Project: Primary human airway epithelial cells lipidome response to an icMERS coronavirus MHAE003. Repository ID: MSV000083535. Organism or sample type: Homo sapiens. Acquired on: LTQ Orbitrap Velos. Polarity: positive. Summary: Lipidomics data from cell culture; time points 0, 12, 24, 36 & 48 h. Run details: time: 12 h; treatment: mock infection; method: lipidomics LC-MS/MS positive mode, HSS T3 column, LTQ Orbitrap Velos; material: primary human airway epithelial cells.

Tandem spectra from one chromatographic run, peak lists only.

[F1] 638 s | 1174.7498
strong (>30%): 481.9101 828.9084 904.7607 1137.0503 1158.0829
medium (5-30%): 248.0231 363.3593 450.1826 451.9583 507.3870 570.1921 701.3911 769.2288 872.9636 887.0544 902.9023 906.2418 938.6443 941.6135 948.1376 956.7699 975.9589 986.6049 992.5044 995.2028 997.3141 1044.9651 1084.7468 1089.0397 1090.8240 1100.1387 1104.9885 1116.0621 1130.9552 1161.4792 1166.4819

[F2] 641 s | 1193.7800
strong (>30%): 670.4371 785.5587 791.6354 876.8912 919.6887 973.9369 1051.3776 1063.6835 1084.6943 1103.9503 1115.0386 1135.7137 1162.5251
medium (5-30%): 403.4230 430.8931 496.2775 542.3858 561.5848 592.3785 613.5503 717.4850 733.8009 752.8582 756.5736 809.7350 971.8284 973.1284 1040.1410 1055.2440 1060.4551 1130.3636 1147.9918 1149.4104 1150.0222 1161.7900 1191.7783

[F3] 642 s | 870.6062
strong (>30%): 685.8333 852.9443
medium (5-30%): 663.8151 747.4672 758.8120 762.7549 798.3160 803.8280 807.2123 826.9725 835.9136 853.8510
weak (<5%): 499.4008 567.2522 582.6252 625.3025 627.5675 630.4214 686.7847 696.7064 698.2308 722.6707 744.0374 757.6849 760.5093 770.5742 785.4182 787.4076 796.5710 809.5593 817.6849 827.6709 834.6084 838.5516 845.3093 849.3279

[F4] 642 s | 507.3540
strong (>30%): 116.1071 392.2544
medium (5-30%): 116.1434 308.1971 374.2439
weak (<5%): 99.0805 395.2620

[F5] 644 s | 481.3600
strong (>30%): 393.3973 394.4079
medium (5-30%): 392.3795 463.4666
weak (<5%): 421.3489 423.3477 425.3046 435.5305 436.4859 449.4857 450.7138 462.5255

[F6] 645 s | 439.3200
strong (>30%): 309.2001 310.2027 376.2502 394.2602
medium (5-30%): 149.0607 308.1981 383.1393 393.2563
weak (<5%): 188.9177 262.1543 300.0159 337.7852 375.2454

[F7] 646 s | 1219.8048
strong (>30%): 545.1163 567.0306 878.8274 906.1550 963.4487 991.9264 1058.2129 1085.8607 1113.5089 1133.0996 1134.3739 1176.3065 1186.3087 1190.1415 1202.9879
medium (5-30%): 389.9725 415.4013 439.7138 451.0345 517.2443 540.3108 761.5652 787.1819 809.8344 822.8353 876.0413 883.1334 886.8850 1000.2814 1003.3312 1019.5594 1038.4586 1077.3203 1079.9368 1130.5116 1142.3235

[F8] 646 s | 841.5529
strong (>30%): 450.3701 656.9069 809.7083 823.7860 824.8395
medium (5-30%): 404.3428 432.4430 441.2898 525.6523 541.3806 546.5405 559.5576 585.9857 620.9648 630.9231 647.5449 655.8142 693.0074 701.4686 703.4941 728.7347 742.6105 743.4739 755.7642 756.7655 767.6322 781.1069 783.2802 784.6862 795.7253 797.8723 806.8964 808.3175 814.7798 827.0686 841.5497

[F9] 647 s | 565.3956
strong (>30%): 392.3886 547.5485
medium (5-30%): 156.1913 174.1835 393.0558
weak (<5%): 174.8394 453.4829 507.5204 545.9839 548.5838

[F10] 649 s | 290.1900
strong (>30%): 234.2366 271.2742 272.3076
medium (5-30%): 149.1292 207.2176 245.2901 273.2270
weak (<5%): 121.1223 180.1430 199.0822 201.2315 207.9191 213.2085 215.2017 219.2523 220.1877 227.2170 231.2365 232.2470 248.3066 249.1317 255.2841 257.2598 258.2663 262.3206

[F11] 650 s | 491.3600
strong (>30%): 100.1122 308.1970 374.2437 392.2542
medium (5-30%): 379.2686
weak (<5%): 207.1128 225.1459 290.1867

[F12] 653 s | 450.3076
strong (>30%): 392.4151 393.3915
weak (<5%): 297.2347 324.2802 329.3058 338.4012 339.4110 374.2635 375.3158 377.3014 388.3523 394.2839 406.4922 432.8992 434.3030 435.4039 443.0006

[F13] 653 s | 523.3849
strong (>30%): 132.0991 505.4614
medium (5-30%): 392.3674 394.4390 411.4891 435.5315 449.5175 460.4950 463.3930 465.5658 478.5169 491.5305 506.4543
weak (<5%): 132.9129 205.2565 211.1433 291.2419 351.3931 365.4297 389.3719 395.4667 405.4534 408.4606 421.4064 433.4922 436.5267 441.3474 451.4317 464.6668 467.5172 477.4925 479.5521 487.5472 495.4602 504.4402 512.8406

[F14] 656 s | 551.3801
strong (>30%): 392.3943 533.4910
medium (5-30%): 142.1414 160.1624
weak (<5%): 393.2612 475.4989 491.5122 493.4819 495.4178 519.3909 520.5792 521.6616 534.3575

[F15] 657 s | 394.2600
strong (>30%): 281.1955 309.2001 310.2027 376.2498 394.2602
medium (5-30%): 239.1972 282.1998 308.1966
weak (<5%): 96.8950 106.9535 140.1066 207.1119 208.1158 209.1176 275.8936 280.2350 289.1726 311.7878 316.1619 366.4402 374.2416 375.2496

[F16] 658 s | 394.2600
strong (>30%): 375.3852 376.3661
medium (5-30%): 281.2847 309.3248
weak (<5%): 282.2730 308.3089 310.3169 374.4462 376.9717

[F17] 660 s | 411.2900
strong (>30%): 393.4471
medium (5-30%): 295.3269 309.3576 323.3848 365.4522 369.3955 379.4532 392.4691 394.4203
weak (<5%): 183.1929 184.2371 193.2178 195.2303 253.3183 255.2682 271.3330 281.3033 289.2863 310.3064 319.3905 355.2932 356.7850 366.4086 367.4529 376.4435 396.4854

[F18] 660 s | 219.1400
strong (>30%): 149.1192 163.1939 201.2086
medium (5-30%): 135.1148 151.1995 159.1179 161.1983 178.0641 202.2173
weak (<5%): 112.9873 119.1548 125.0630 132.0635 133.1447 149.9402 156.1966 160.1574 174.0880 183.9779 188.9225 191.8995

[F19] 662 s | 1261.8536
strong (>30%): 460.9992 577.6901 838.2958 864.7590 867.9426 869.5918 915.9142 917.8154 954.4506 974.1858 980.7395 991.7690 1033.3777 1035.3295 1047.2405 1118.9698 1137.6558 1159.1913 1163.7347 1175.0244 1176.3076 1203.6707 1218.5775 1219.5112 1225.8136 1229.1827 1243.8282 1245.0844 1253.0082
medium (5-30%): 369.2564 521.3011 884.5292 1020.1875 1077.5548 1147.3217 1152.0013

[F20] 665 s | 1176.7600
strong (>30%): 854.3011 856.7192 860.7654 888.9905 906.6666 912.6328 946.6453 1075.9167 1090.0563 1091.8279 1140.6254 1146.8252 1158.7632
medium (5-30%): 323.2938 619.7906 653.1163 702.6298 750.4619 774.8489 795.8048 838.7074 840.7405 842.6357 868.4308 878.5648 980.0345 1029.3700 1032.1897 1047.8158 1048.8838 1058.7720 1066.3889 1091.0194 1094.0670 1152.2451 1154.9846

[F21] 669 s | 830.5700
strong (>30%): 645.7998 763.7531 813.2996 822.0072
medium (5-30%): 323.3636 439.4568 476.3912 499.6632 547.6124 557.5978 603.9391 634.0074 642.6365 658.5905 690.6426 698.1533 699.7406 703.0156 717.7902 732.6770 742.6725 743.7690 745.5544 763.1128 767.9011 769.5098 770.6340 772.6815 778.2622 795.7524 798.7098 799.4890 800.5447 814.2312
weak (<5%): 513.4185 635.1254

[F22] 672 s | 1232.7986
strong (>30%): 895.0071 910.8256 1143.8311 1215.2069
medium (5-30%): 250.9562 381.2554 413.8853 568.5820 580.5228 639.4746 655.1050 731.8152 804.5804 808.4637 897.1671 908.6324 912.4310 953.2002 978.9559 1000.4830 1029.5927 1031.5319 1045.8264 1076.3163 1080.7167 1086.8170 1100.8108 1138.8054 1157.0681 1174.0342 1175.4929 1180.3982 1190.6304 1195.4399 1203.1593 1215.9805

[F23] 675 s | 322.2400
strong (>30%): 178.1794 184.2305 210.2266 221.2450 264.3301 277.1797 294.3007
medium (5-30%): 173.1984 174.1680 176.1443 188.2098 195.1573 200.9506 205.9505 222.2498 225.2279 239.2972 259.2651 287.3525

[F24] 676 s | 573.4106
strong (>30%): 182.2074 392.4381
medium (5-30%): 182.9371 513.4567 555.5679 556.4872
weak (<5%): 165.2079 197.1870 343.4083 439.4836 453.5216 461.5412 489.4565 498.5924 509.6004 510.5685 515.5256 527.6273 528.5693 529.5446 537.7162 538.5594 539.6237 541.6299 554.6314 562.5865

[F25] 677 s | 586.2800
strong (>30%): 195.0359
medium (5-30%): 116.9680 199.1689 299.1390 300.1423
weak (<5%): 124.1120 133.0858 138.1276 308.1975 392.2538

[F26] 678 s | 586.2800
strong (>30%): 195.0592 299.2394 392.3947 569.5490
medium (5-30%): 196.0296 199.2210 210.2242 300.2088 523.4910 525.9575 542.9350 551.6192 567.6142 568.5966
weak (<5%): 138.1256 301.1328 321.3470 393.4221 451.3934 463.5145 481.6922 485.5584 491.7779 497.6003 505.5826 506.5718 509.2504 510.6840 528.4515 530.0034 541.4431 550.6761 553.7994 554.5953 570.3802 578.0888

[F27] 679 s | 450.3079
strong (>30%): 308.1962 374.2423 392.2540
medium (5-30%): 130.9564 140.1419 193.0268 209.7579 227.9702 249.9635 339.1125 347.7090 386.2281 388.2237 404.2906 405.2950 408.3487 420.4373 423.1903 450.3067

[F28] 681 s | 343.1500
strong (>30%): 221.1952
medium (5-30%): 221.8817 297.3605 325.3916
weak (<5%): 149.1671 175.1388 177.2063 193.2263 219.2039 287.3493 299.2466

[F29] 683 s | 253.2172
strong (>30%): 235.2745
medium (5-30%): 141.1492 153.1953 154.1580 178.1913 197.2196 207.2657 211.1688 217.2705 236.2486
weak (<5%): 113.1045 123.1604 127.1370 137.1762 141.9557 151.1693 155.2003 175.2143 177.1647 179.1896 182.1499 183.2348 193.2443 194.2381 209.1804 210.2488 217.9825 221.2500 225.2492

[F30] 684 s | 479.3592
strong (>30%): 308.1966 367.2690 392.2541
medium (5-30%): 213.1449 325.2705 350.2434 374.2430 434.3007
weak (<5%): 111.1496 207.1131 210.1535 352.8608 371.2723 446.0515 464.2658

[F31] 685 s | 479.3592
strong (>30%): 367.3716 392.3368
medium (5-30%): 325.3840 434.4551
weak (<5%): 213.2469 368.2757 393.1889 407.4604 419.3572 421.4188 460.4843 461.5125

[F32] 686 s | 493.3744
strong (>30%): 102.1327 392.3829
medium (5-30%): 380.3934 393.3632 394.3532 417.3322 430.5269 433.3711 435.4415 448.4032 475.5021 476.3759
weak (<5%): 215.2405 255.0262 273.2715 277.3075 335.3715 363.4203 379.4065 387.4102 388.3847 395.3656 405.4363 419.5002 420.4689 421.4849 434.4971 436.3490 437.4118 446.6878 447.4186 451.3229 457.5104 461.3815 477.5101 485.0585

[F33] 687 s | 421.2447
strong (>30%): 376.2596
medium (5-30%): 281.2446 291.1940 375.2516
weak (<5%): 140.1433 149.0592 235.1194 236.1268 253.1306 282.2497 308.2555 337.1864 421.2509

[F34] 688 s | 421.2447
strong (>30%): 319.2942
medium (5-30%): 337.2766 375.4016 376.4082
weak (<5%): 235.1806 320.3083 403.4867 404.4514

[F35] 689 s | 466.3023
strong (>30%): 421.3423 422.3723
medium (5-30%): 319.2785 320.2763
weak (<5%): 337.2842 338.2988 375.3703 376.4661 393.3936 449.4314

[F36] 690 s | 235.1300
strong (>30%): 113.1043 135.0926 175.1973 217.1717
medium (5-30%): 167.1476 189.1729
weak (<5%): 109.1466 121.1049 149.1347 151.1454 163.1617 165.1553 176.0337 179.2216 182.2236 191.2254 206.2042 218.0866

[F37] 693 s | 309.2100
strong (>30%): 221.1170 253.1431 309.2054
medium (5-30%): 115.0389 193.1220 207.1126 251.2120 277.1797
weak (<5%): 95.0855 109.1012 119.0491 121.1011 123.0804 123.1168 133.1012 135.0804 137.0957 140.1434 145.1011 149.0596 151.1479 161.0959 163.1481 165.0543 175.1115 177.0910 179.1066 189.1270 197.0809 203.1065 208.1161 224.1387 225.1421 249.1844 291.1946 291.2318

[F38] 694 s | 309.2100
strong (>30%): 221.1730 253.1979 277.2273 291.3144
medium (5-30%): 115.0901 207.1706 251.2863 263.2863 273.3273
weak (<5%): 85.0610 123.1291 149.0779 161.1381 179.2072 181.2162 193.1528 199.2285 203.2158 208.1908 222.0498 224.1773 225.1977 227.2160 231.2430 235.2180 237.2044 239.2187 245.2625 249.2923 254.1537 259.2498 278.0283 281.2077 290.3124 292.2466

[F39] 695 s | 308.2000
strong (>30%): 207.1125 308.1972
medium (5-30%): 224.1391
weak (<5%): 102.0914 109.1012 123.1167 140.1433 149.0597 156.1388 168.1018 225.1234 270.7227 290.1887 291.1700

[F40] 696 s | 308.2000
strong (>30%): 207.1481 224.2853 290.3491
medium (5-30%): 140.1712 207.8435 225.2606 271.1615 272.1402 291.2687
weak (<5%): 112.1363 124.1676 167.0860 168.2112 196.1822 235.2771 244.0891 261.2732 264.1895 267.2412 292.0542
